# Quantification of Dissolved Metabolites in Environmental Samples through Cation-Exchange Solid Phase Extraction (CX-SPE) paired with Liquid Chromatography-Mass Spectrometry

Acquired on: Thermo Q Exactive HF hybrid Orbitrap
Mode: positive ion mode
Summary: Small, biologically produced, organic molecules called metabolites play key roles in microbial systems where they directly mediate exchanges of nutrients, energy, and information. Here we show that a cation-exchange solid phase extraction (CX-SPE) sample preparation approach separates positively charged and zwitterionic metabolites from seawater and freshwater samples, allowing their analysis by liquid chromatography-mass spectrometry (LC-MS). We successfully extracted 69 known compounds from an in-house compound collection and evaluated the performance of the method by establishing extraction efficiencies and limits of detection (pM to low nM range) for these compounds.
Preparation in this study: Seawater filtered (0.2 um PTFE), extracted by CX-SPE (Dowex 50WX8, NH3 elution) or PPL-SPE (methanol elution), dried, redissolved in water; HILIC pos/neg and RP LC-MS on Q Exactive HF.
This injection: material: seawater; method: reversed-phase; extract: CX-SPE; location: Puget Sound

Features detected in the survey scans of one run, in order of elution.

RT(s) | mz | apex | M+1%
62 | 516.968 | 4.3e5 | 20
62 | 542.022 | 4.1e5 | 19
62 | 380.000 | 3.6e5 | -
62 | 244.028 | 3.2e5 | -
62 | 302.488 | 3.0e5 | -
62 | 345.991 | 2.9e5 | -
62 | 110.097 | 2.9e5 | -
62 | 325.034 | 2.6e5 | -
62 | 140.071 | 2.5e5 | -
62 | 483.969 | 2.4e5 | -
62 | 329.018 | 2.2e5 | -
62 | 147.051 | 2.2e5 | -
62 | 294.980 | 1.5e5 | -
62 | 459.968 | 1.3e5 | -
62 | 539.960 | 1.2e5 | -
62 | 336.979 | 1.1e5 | -
62 | 300.988 | 9.1e4 | -
62 | 171.102 | 8.9e4 | -
62 | 318.999 | 8.1e4 | -
62 | 104.046 | 6.7e4 | -
62 | 223.072 | 6.3e4 | -
62 | 146.081 | 3.4e5 | -
62 | 209.043 | 2.2e5 | -
62 | 383.971 | 1.4e5 | -
62 | 244.118 | 1.4e5 | -
62 | 315.958 | 1.3e5 | -
62 | 155.056 | 1.2e5 | -
62 | 112.051 | 9.2e4 | -
62 | 146.118 | 8.2e4 | -
62 | 504.988 | 8.2e4 | -
62 | 332.960 | 8.2e4 | -
62 | 285.145 | 7.4e4 | -
62 | 647.973 | 7.2e4 | -
62 | 302.018 | 6.8e4 | -
62 | 410.992 | 6.5e4 | -
62 | 129.091 | 6.3e4 | -
62 | 272.092 | 2.6e5 | -
62 | 183.077 | 1.9e5 | -
62 | 126.092 | 1.8e5 | -
62 | 131.118 | 1.8e5 | -
